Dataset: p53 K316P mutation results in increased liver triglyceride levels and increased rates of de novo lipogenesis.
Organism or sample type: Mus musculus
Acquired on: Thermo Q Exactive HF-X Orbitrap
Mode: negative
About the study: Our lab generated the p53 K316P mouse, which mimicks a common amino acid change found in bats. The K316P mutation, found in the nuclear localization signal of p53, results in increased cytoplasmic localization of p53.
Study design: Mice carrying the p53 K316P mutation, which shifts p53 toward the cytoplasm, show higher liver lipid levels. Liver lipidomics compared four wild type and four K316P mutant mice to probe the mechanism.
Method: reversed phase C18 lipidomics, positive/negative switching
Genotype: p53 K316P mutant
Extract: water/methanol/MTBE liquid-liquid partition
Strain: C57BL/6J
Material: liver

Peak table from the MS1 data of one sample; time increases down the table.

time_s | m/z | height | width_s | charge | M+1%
1008 | 279.164 | 1.2e5 | 24 | - | -
1008 | 248.996 | 9.6e4 | 10 | - | -
1009 | 1787.619 | 4.1e5 | 32 | 1 | 91
1009 | 669.458 | 1.8e5 | 94 | - | -
1009 | 242.986 | 1.7e5 | 74 | - | -
1009 | 699.498 | 1.6e5 | 10 | - | -
1009 | 487.001 | 1.3e5 | 10 | - | -
1009 | 1452.999 | 1.3e5 | 18 | - | -
1009 | 456.991 | 1.2e5 | 11 | - | -
1009 | 296.997 | 1.2e5 | 13 | - | -
1009 | 471.007 | 1.1e5 | 14 | - | -
1009 | 382.995 | 1.1e5 | 22 | - | -
1009 | 492.991 | 9.1e4 | 11 | - | -
1011 | 1326.188 | 9.0e5 | 7 | 1 | 124
1011 | 465.305 | 1.5e5 | 32 | - | -
1011 | 264.990 | 1.5e5 | 19 | - | -
1011 | 708.653 | 1.3e5 | 13 | - | -
1011 | 247.000 | 1.0e5 | 18 | - | -
1011 | 517.011 | 9.9e4 | 14 | - | -
1011 | 283.000 | 9.4e4 | 14 | - | -
1011 | 346.993 | 8.8e4 | 14 | - | -
1012 | 964.136 | 3.1e5 | 32 | - | -
1012 | 302.221 | 2.6e5 | 40 | - | -
1012 | 970.034 | 2.1e5 | 25 | - | -
1012 | 768.553 | 1.8e5 | 28 | - | -
1012 | 1779.201 | 1.5e5 | 11 | - | -
1012 | 943.007 | 1.3e5 | 10 | - | -
1012 | 435.007 | 1.2e5 | 14 | - | -
1012 | 396.991 | 1.0e5 | 12 | - | -
1014 | 1818.194 | 1.6e5 | 31 | - | -
1014 | 1265.981 | 1.5e5 | 18 | - | -
1014 | 452.998 | 1.5e5 | 11 | - | -
1014 | 743.544 | 1.2e5 | 18 | - | -
1014 | 368.980 | 9.4e4 | 8 | - | -
1015 | 532.214 | 2.8e5 | 10 | - | -
1015 | 787.829 | 2.7e5 | 82 | 1 | 72
1015 | 302.206 | 2.5e5 | 35 | - | -
1015 | 977.650 | 1.7e5 | 17 | - | -
1015 | 1697.219 | 1.5e5 | 7 | - | -
1015 | 619.021 | 1.3e5 | 10 | - | -
1015 | 956.019 | 1.3e5 | 31 | - | -
1015 | 587.014 | 1.1e5 | 11 | - | -
1015 | 336.991 | 1.1e5 | 18 | - | -
1015 | 394.994 | 1.1e5 | 16 | - | -
1015 | 380.997 | 9.8e4 | 23 | - | -
1015 | 399.006 | 8.3e4 | 11 | - | -
1016 | 862.625 | 4.1e5 | 15 | 1 | 35
1016 | 425.258 | 2.0e5 | 74 | - | -
1016 | 413.004 | 1.4e5 | 21 | - | -
1016 | 862.538 | 1.4e5 | 15 | - | -
1016 | 1198.817 | 1.4e5 | 15 | - | -
1016 | 861.624 | 1.2e5 | 7 | - | -
1016 | 674.485 | 1.1e5 | 16 | - | -
1016 | 547.002 | 8.4e4 | 14 | - | -
1018 | 469.284 | 1.7e5 | 21 | - | -
1018 | 368.997 | 1.3e5 | 35 | - | -
1018 | 354.204 | 1.1e5 | 19 | - | -
1018 | 400.985 | 9.5e4 | 10 | - | -
1019 | 266.152 | 4.8e5 | 166 | - | -
1019 | 909.038 | 2.4e5 | 25 | - | -
1019 | 280.940 | 2.4e5 | 32 | - | -
1019 | 515.033 | 1.9e5 | 148 | - | -
1020 | 1358.215 | 7.6e5 | 7 | 1 | 119
1020 | 1348.184 | 3.2e5 | 7 | - | -
1020 | 581.527 | 1.7e5 | 62 | - | -
1020 | 1217.834 | 1.3e5 | 18 | - | -
1020 | 458.989 | 1.1e5 | 10 | - | -
1022 | 326.188 | 3.0e5 | 153 | - | -
1022 | 286.993 | 1.6e5 | 73 | - | -
1022 | 298.072 | 1.4e5 | 22 | - | -
1022 | 415.001 | 1.2e5 | 22 | - | -
1022 | 437.024 | 1.2e5 | 19 | - | -
1022 | 485.005 | 1.1e5 | 17 | - | -
1022 | 292.984 | 1.0e5 | 10 | - | -
1022 | 398.231 | 9.6e4 | 8 | - | -
1022 | 411.006 | 9.5e4 | 19 | - | -
1023 | 353.201 | 5.8e5 | 170 | - | -
1023 | 957.021 | 1.5e5 | 31 | - | -
1023 | 408.992 | 1.4e5 | 48 | - | -
1023 | 363.007 | 1.3e5 | 18 | - | -
1023 | 379.001 | 1.2e5 | 19 | - | -
1025 | 339.200 | 9.2e5 | 173 | - | -
1025 | 204.989 | 1.3e5 | 12 | - | -
1025 | 463.001 | 1.1e5 | 18 | - | -
1025 | 382.995 | 1.1e5 | 12 | - | -
1025 | 283.001 | 1.0e5 | 14 | - | -
1026 | 316.984 | 1.2e5 | 19 | - | -
1026 | 401.004 | 1.0e5 | 17 | - | -
1026 | 501.017 | 9.4e4 | 12 | - | -
1026 | 331.000 | 8.3e4 | 10 | - | -
1027 | 1852.662 | 2.8e5 | 36 | 1 | 144
1027 | 391.001 | 2.1e5 | 32 | - | -
1027 | 764.523 | 2.0e5 | 46 | - | -
1027 | 235.926 | 1.5e5 | 38 | - | -
1027 | 852.575 | 1.4e5 | 14 | - | -
1027 | 899.956 | 1.4e5 | 25 | - | -
1027 | 683.042 | 1.2e5 | 25 | - | -
1027 | 886.554 | 1.2e5 | 11 | - | -
1029 | 1801.121 | 3.6e5 | 46 | - | -
1029 | 802.849 | 1.9e5 | 41 | - | -
